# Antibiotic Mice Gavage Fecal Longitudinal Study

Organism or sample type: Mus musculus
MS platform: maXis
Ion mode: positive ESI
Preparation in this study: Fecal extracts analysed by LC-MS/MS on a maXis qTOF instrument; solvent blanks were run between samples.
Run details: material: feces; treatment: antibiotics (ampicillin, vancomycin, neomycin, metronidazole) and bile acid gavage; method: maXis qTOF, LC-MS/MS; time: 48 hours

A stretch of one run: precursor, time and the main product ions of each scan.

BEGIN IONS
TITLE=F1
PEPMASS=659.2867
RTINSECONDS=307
145.028 13
165.090 67
166.094 22
177.054 100
207.058 12
265.163 18
291.132 15
345.276 10
483.295 10
484.297 8
END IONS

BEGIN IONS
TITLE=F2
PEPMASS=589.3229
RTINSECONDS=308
116.069 13
177.052 16
218.152 7
220.097 100
221.101 13
229.157 9
263.138 10
267.174 8
307.095 9
361.178 10
END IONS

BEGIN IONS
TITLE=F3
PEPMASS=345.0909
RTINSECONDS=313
95.081 5
182.060 19
184.077 6
194.061 7
195.066 6
228.048 100
229.055 15
END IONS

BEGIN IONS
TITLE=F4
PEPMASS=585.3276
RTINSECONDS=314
177.057 12
216.062 6
216.102 100
217.103 23
284.164 8
329.186 79
330.188 10
357.180 26
358.187 7
583.301 9
END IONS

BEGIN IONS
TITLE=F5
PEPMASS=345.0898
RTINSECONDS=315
117.069 7
131.085 8
143.071 8
146.059 15
182.059 19
194.057 16
195.071 9
226.029 7
228.047 100
274.050 7
END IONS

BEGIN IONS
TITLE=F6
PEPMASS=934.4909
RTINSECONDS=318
263.137 79
269.151 28
379.293 100
380.301 21
416.216 60
531.277 39
557.302 26
673.362 20
704.361 27
819.429 27
END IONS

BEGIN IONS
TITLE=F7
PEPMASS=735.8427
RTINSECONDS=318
159.092 22
173.129 69
186.084 9
201.124 30
202.086 10
263.143 9
308.109 11
361.282 14
379.299 100
380.295 24
END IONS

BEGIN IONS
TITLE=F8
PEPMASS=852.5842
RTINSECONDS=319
361.284 48
362.286 9
365.316 5
379.294 100
380.298 21
END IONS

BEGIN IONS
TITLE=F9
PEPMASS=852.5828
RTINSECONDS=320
344.258 4
361.285 63
362.285 13
365.316 5
379.295 100
380.298 23
END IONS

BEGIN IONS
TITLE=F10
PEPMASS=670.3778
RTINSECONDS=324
141.019 6
174.056 7
177.056 5
333.242 25
435.271 6
436.275 6
494.348 100
495.349 28
496.344 12
670.378 22
END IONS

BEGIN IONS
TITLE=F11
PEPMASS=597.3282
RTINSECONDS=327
210.090 62
211.093 12
228.100 12
229.158 12
238.086 100
239.088 18
256.095 29
257.103 7
323.176 35
351.172 18
END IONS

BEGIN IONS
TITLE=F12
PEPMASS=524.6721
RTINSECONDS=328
106.065 24
155.107 13
160.042 100
184.066 12
208.110 12
213.085 23
264.149 13
293.131 30
333.092 20
522.348 14
END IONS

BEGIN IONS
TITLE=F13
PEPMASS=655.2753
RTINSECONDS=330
135.120 6
147.116 6
165.092 14
177.053 8
213.169 6
271.196 9
271.220 6
295.240 6
397.322 5
655.277 100
END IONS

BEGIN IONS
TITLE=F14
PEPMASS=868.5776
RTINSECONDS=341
292.230 6
293.209 5
363.298 51
364.305 10
381.268 7
381.309 100
382.314 30
383.333 6
385.348 7
510.248 9
END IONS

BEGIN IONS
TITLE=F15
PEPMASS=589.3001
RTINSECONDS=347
138.053 11
333.158 20
379.160 21
381.324 9
399.327 12
417.332 8
446.249 23
492.250 30
493.263 8
589.302 100
END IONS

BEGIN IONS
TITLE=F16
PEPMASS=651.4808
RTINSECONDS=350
135.115 5
205.156 9
219.140 5
335.224 19
337.236 100
338.238 24
339.231 5
439.358 9
473.316 7
649.359 5
END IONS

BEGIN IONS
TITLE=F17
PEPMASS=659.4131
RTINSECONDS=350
126.023 5
165.090 6
175.091 5
191.102 5
207.108 6
481.327 8
483.354 5
657.350 6
657.391 8
659.409 100
END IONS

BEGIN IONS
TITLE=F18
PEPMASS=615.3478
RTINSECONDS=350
127.073 8
151.076 20
165.092 16
191.105 28
199.023 18
205.120 22
217.084 11
439.318 100
440.326 34
615.356 60
END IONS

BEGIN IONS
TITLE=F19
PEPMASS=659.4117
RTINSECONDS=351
116.070 10
145.095 6
167.103 7
219.109 6
337.183 7
399.326 6
406.238 8
481.324 12
483.344 10
659.408 100
END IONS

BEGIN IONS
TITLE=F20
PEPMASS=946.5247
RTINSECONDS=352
229.153 47
263.139 100
315.174 43
412.225 47
462.240 81
525.307 49
569.338 58
577.304 88
603.318 40
716.405 65
END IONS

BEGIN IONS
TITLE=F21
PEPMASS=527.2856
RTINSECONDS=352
123.045 100
124.048 18
137.063 12
147.043 66
161.060 16
305.247 12
333.241 68
334.245 15
351.255 13
357.241 12
END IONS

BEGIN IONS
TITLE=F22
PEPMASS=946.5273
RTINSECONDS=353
229.156 62
263.139 100
315.171 67
412.223 72
462.240 95
525.307 56
569.337 51
577.301 73
716.401 45
831.471 49
END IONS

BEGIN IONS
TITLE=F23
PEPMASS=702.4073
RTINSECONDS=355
229.155 7
287.175 11
315.169 4
333.180 100
334.183 22
474.259 7
END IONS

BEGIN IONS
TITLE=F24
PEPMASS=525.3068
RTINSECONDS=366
184.076 100
185.078 17
269.163 39
270.164 6
297.164 10
END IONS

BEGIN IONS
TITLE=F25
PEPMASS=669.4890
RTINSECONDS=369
116.072 2
147.119 2
163.145 2
165.090 4
184.074 2
275.087 2
314.235 2
344.124 2
355.254 2
669.492 100
END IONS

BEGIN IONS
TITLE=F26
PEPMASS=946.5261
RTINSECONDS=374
263.138 80
412.222 60
428.256 48
462.237 78
525.308 54
569.333 82
577.301 87
716.404 100
831.462 80
832.471 49
END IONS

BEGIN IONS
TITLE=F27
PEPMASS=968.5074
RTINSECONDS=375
133.057 3
494.325 6
549.273 4
583.257 3
595.292 8
853.439 7
854.455 3
871.474 3
924.481 5
968.515 100
END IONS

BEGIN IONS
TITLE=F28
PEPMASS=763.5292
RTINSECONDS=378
391.248 12
393.261 100
394.266 17
END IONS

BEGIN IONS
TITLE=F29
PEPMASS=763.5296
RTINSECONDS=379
391.243 36
392.246 10
393.262 100
394.261 27
395.269 4
END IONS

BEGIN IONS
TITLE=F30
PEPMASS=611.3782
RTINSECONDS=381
120.082 10
137.058 100
147.116 8
161.056 14
177.058 8
203.068 29
233.078 15
277.072 32
399.320 8
417.338 26
END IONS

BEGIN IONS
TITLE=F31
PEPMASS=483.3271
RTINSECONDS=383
86.098 5
104.107 21
124.998 10
184.073 100
185.076 8
308.293 12
309.300 5
END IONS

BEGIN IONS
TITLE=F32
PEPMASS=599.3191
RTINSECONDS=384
95.082 8
121.106 12
135.119 10
137.130 8
151.069 11
155.013 23
164.070 10
261.035 9
339.290 100
340.295 23
END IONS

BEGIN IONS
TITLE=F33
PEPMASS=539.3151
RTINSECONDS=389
104.107 69
146.982 7
337.272 6
483.246 100
484.254 8
END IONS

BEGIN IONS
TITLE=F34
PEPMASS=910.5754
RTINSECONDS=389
104.106 26
184.072 8
244.131 6
333.204 5
483.240 18
520.341 15
542.257 6
542.322 100
543.325 38
544.328 7
END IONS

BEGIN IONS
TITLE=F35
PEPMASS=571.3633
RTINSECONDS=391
175.077 15
184.073 17
191.062 7
216.076 23
217.087 100
218.086 15
247.097 36
248.094 8
291.089 18
497.373 13
END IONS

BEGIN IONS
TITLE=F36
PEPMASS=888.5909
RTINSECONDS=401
104.106 16
459.248 16
460.250 4
518.321 100
519.322 31
END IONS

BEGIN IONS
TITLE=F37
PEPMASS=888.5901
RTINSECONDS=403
104.106 21
459.245 18
518.321 100
519.323 32
520.328 4
END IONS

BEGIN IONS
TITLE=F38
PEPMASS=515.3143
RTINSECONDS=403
104.107 54
146.983 8
313.273 7
459.247 100
460.255 6
478.332 4
END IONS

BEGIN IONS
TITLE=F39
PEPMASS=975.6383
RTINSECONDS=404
104.109 9
184.073 19
356.188 5
393.261 22
478.330 4
496.344 100
497.341 24
499.368 4
518.328 5
END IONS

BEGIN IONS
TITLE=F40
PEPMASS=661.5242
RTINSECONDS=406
109.100 6
193.162 5
223.167 7
243.211 7
261.224 25
262.224 8
279.232 100
280.235 23
297.242 23
485.358 10
END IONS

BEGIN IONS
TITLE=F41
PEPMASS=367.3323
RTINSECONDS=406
85.028 100
93.067 9
107.087 9
129.079 8
135.118 18
144.098 16
161.095 7
207.172 7
243.218 7
350.302 7
END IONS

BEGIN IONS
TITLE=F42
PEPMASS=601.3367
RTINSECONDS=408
109.098 8
155.010 15
165.093 22
167.066 30
189.089 9
199.017 12
341.304 100
342.305 31
343.316 8
423.328 11
END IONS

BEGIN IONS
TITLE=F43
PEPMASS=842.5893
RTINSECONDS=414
104.108 57
151.073 6
279.224 8
309.244 6
485.263 90
486.264 18
487.272 9
544.340 100
545.339 30
551.031 6
END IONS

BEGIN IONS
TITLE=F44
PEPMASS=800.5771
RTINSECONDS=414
104.106 35
140.070 9
165.087 9
184.072 15
229.154 11
443.252 26
444.253 8
502.329 100
503.334 28
504.340 12
END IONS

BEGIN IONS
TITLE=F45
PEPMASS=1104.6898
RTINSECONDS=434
341.303 33
342.306 8
421.274 8
464.317 19
464.357 7
465.309 9
482.324 100
483.239 10
483.330 36
484.329 5
END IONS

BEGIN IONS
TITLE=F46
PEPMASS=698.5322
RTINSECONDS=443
346.271 100
347.221 16
347.273 13
349.238 5
375.253 24
END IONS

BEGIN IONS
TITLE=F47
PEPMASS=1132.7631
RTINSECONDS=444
104.104 9
176.042 5
293.219 5
524.287 7
524.370 100
525.374 27
526.367 9
527.374 5
546.354 18
547.353 10
END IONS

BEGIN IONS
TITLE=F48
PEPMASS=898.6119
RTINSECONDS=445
104.108 24
311.260 8
337.284 5
487.280 19
488.270 10
544.346 5
546.215 5
546.355 100
547.359 34
548.357 8
END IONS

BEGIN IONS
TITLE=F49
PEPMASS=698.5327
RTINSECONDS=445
147.045 5
204.097 5
346.271 100
347.217 26
347.274 11
375.252 24
376.256 5
554.434 5
695.477 4
696.503 4
END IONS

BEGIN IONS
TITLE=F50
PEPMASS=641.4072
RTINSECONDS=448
109.101 5
165.091 100
166.093 16
199.022 7
217.033 9
293.213 6
429.365 5
465.382 4
466.373 6
469.366 18
END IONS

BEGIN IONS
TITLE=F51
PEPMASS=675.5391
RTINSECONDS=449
109.099 7
151.107 9
173.129 7
193.081 9
243.211 20
261.220 11
279.231 100
280.235 11
297.248 10
329.271 7
END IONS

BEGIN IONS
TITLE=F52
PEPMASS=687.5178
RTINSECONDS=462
333.239 100
334.245 18
377.267 38
378.271 13
379.274 4
END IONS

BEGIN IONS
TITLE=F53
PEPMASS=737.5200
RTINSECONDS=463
184.074 24
263.233 13
377.269 68
378.271 100
379.275 100
380.273 25
381.280 11
383.242 11
409.200 9
411.204 10
END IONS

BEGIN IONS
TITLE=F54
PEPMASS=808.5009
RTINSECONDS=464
184.072 100
185.073 8
245.228 17
263.238 19
331.172 6
337.236 6
337.272 28
338.279 16
355.283 6
377.260 9
END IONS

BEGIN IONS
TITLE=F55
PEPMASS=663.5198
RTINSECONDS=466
309.240 61
310.243 6
377.266 100
378.270 26
661.465 9
END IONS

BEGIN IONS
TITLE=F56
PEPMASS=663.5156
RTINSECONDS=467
309.244 20
310.241 7
377.266 100
378.270 21
661.467 6
END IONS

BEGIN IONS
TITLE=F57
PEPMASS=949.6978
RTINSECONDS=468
161.133 12
189.169 11
243.215 11
257.227 14
263.239 23
337.279 12
363.288 17
377.262 15
383.366 100
384.368 31
END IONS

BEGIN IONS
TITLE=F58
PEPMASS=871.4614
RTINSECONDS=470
160.915 9
162.907 17
173.055 6
324.117 5
377.266 100
378.265 16
379.273 8
517.276 6
577.423 5
578.311 4
END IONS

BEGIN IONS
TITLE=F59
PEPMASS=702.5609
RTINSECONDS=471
184.067 5
347.254 6
348.287 100
349.234 5
349.287 21
350.295 6
377.266 58
378.265 13
END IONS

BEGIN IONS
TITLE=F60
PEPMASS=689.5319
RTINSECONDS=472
331.222 15
332.227 13
335.254 24
377.265 100
378.266 26
END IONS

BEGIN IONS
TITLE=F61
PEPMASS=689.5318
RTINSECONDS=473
331.219 13
332.228 8
333.227 5
335.256 23
336.260 8
377.264 100
378.269 21
379.272 5
END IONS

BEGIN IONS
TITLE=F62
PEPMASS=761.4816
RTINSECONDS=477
184.074 98
185.081 5
403.282 5
664.428 5
761.482 100
END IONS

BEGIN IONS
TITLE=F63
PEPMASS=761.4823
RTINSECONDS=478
184.073 100
664.432 4
761.481 87
END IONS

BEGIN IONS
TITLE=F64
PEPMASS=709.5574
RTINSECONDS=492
353.265 100
354.267 18
379.281 79
380.286 13
END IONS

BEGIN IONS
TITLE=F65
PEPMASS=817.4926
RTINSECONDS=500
184.074 100
185.071 9
265.250 9
379.283 34
380.259 9
380.298 8
389.173 13
415.195 8
427.172 6
464.288 6
END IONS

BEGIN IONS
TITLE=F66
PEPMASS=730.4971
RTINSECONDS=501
184.072 73
306.240 12
306.277 74
307.280 23
308.289 9
375.254 9
377.261 77
378.276 9
379.281 100
380.283 8
END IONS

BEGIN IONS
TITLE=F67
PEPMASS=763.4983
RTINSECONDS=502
184.073 100
185.074 6
763.492 34
END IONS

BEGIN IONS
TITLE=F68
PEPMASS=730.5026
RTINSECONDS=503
175.150 7
184.073 100
185.077 6
192.148 5
225.079 6
306.281 54
307.279 17
348.234 5
377.263 36
379.283 30
END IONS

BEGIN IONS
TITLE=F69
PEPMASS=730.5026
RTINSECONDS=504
133.084 8
147.083 7
151.106 6
184.073 100
306.277 100
307.282 10
308.288 6
349.233 7
377.268 9
379.278 6
END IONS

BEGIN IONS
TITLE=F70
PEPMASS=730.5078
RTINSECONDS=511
111.111 6
133.082 6
147.104 5
184.074 100
191.129 6
230.001 5
306.278 22
377.274 7
383.237 11
711.437 7
END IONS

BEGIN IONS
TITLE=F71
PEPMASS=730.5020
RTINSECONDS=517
147.098 6
173.110 5
177.055 10
182.124 6
184.073 100
185.075 10
306.237 7
306.280 29
695.469 6
728.507 6
END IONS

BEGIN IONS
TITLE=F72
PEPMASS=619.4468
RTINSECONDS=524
143.083 16
248.918 11
248.979 11
393.970 22
455.978 13
475.989 16
477.986 38
540.008 100
558.010 25
619.440 11
END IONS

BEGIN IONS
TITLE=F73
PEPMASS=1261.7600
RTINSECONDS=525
204.088 16
366.138 100
367.140 21
END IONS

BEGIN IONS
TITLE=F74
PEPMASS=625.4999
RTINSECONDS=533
109.101 8
135.120 8
331.944 5
393.975 6
475.986 7
540.005 12
558.010 7
622.035 100
622.499 5
623.030 36
END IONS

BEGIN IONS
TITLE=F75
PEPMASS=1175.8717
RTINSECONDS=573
397.348 5
397.385 37
398.384 15
399.386 10
418.392 5
599.344 6
599.429 100
600.432 54
601.423 11
END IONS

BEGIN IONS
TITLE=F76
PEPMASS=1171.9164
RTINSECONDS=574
243.215 6
261.059 6
397.385 100
398.384 28
399.400 9
429.241 5
575.371 5
599.309 9
599.426 39
600.419 10
END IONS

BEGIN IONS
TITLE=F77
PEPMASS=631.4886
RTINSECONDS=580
80.057 6
179.101 6
199.099 7
319.217 6
321.240 45
322.243 13
323.239 7
333.240 100
334.241 8
631.484 9
END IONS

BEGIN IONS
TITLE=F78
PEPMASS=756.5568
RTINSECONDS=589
89.055 8
103.073 5
129.098 4
146.974 6
184.076 100
277.897 5
293.243 5
407.299 10
442.307 5
756.559 44
END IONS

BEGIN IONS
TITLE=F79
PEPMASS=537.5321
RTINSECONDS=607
187.115 5
254.253 4
281.294 19
282.277 100
283.279 19
284.274 8
299.309 18
309.117 4
330.077 6
END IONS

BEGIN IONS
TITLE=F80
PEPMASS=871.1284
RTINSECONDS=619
117.092 51
157.121 43
159.136 28
175.132 85
186.123 42
215.145 33
233.176 100
244.167 32
273.185 29
291.220 33
END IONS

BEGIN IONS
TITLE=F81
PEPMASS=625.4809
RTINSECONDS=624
149.118 6
185.095 7
369.319 7
395.967 7
476.001 6
477.984 12
539.987 12
558.024 8
622.032 100
623.049 34
END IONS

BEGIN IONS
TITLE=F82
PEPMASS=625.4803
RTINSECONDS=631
355.071 7
475.920 5
475.987 6
477.996 9
539.017 5
540.014 8
540.998 6
622.035 100
623.029 36
625.473 13
END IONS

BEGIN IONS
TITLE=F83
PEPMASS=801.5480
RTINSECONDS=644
123.044 8
177.055 8
191.119 7
337.274 13
521.237 7
521.309 17
522.307 7
523.303 7
741.552 7
801.549 100
END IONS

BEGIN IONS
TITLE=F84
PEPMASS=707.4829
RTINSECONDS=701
337.277 10
639.425 9
639.493 100
640.499 41
641.492 10
664.468 5
END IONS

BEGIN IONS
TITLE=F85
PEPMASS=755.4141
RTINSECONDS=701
117.091 8
134.995 9
215.155 7
233.173 7
359.242 7
505.338 7
639.421 10
639.501 100
640.504 27
685.430 10
END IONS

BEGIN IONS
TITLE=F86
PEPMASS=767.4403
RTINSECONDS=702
101.071 21
157.115 4
270.950 5
337.274 7
359.249 7
378.739 5
639.375 6
639.493 100
640.502 45
641.509 14
END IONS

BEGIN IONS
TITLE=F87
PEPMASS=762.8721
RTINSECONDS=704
101.070 46
157.123 14
175.131 12
273.200 10
409.266 8
447.300 13
467.308 9
639.496 100
640.503 31
641.498 9
END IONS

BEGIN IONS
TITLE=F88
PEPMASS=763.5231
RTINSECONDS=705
101.072 76
115.076 9
157.120 8
175.131 11
186.123 12
215.144 7
447.295 11
563.379 9
639.497 100
640.496 35
END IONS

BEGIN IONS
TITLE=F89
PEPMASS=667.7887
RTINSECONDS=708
117.091 15
186.124 24
215.143 13
389.252 13
409.265 17
438.287 13
447.289 21
505.333 15
621.415 14
667.790 100
END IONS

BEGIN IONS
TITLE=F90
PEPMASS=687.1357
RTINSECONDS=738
186.123 16
244.164 13
273.188 17
409.266 13
438.285 14
447.293 15
467.308 13
621.418 13
679.461 18
687.136 100
END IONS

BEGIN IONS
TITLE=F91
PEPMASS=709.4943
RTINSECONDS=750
157.101 5
161.007 6
253.057 6
305.250 7
337.271 6
623.387 5
641.513 100
642.422 8
642.520 57
643.513 15
END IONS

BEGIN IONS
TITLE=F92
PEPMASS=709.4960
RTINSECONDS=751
90.978 5
303.232 4
337.266 7
339.284 5
359.256 5
361.269 7
641.401 5
641.514 100
642.513 54
643.514 15
END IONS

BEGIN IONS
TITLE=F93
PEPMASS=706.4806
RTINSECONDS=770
186.124 22
233.173 17
244.165 15
273.187 18
380.243 18
409.265 19
409.772 14
447.295 19
505.324 14
706.483 100
END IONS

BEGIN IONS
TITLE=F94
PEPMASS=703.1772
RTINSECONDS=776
157.124 37
186.123 100
215.144 30
273.187 34
380.246 36
409.265 48
438.288 49
447.292 42
505.331 30
679.460 49
END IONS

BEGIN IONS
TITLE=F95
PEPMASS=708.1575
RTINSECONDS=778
186.126 9
215.143 4
313.199 5
409.765 6
438.286 9
447.294 7
467.309 6
621.410 5
706.147 100
706.483 98
END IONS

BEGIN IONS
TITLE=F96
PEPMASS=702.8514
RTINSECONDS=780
157.105 46
175.132 86
186.123 100
233.173 57
380.246 51
438.288 54
447.292 52
496.324 49
505.334 47
621.419 45
END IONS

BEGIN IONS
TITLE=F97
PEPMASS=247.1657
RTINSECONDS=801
107.061 11
124.087 100
125.091 14
136.098 7
143.060 5
148.086 35
165.111 11
179.121 4
END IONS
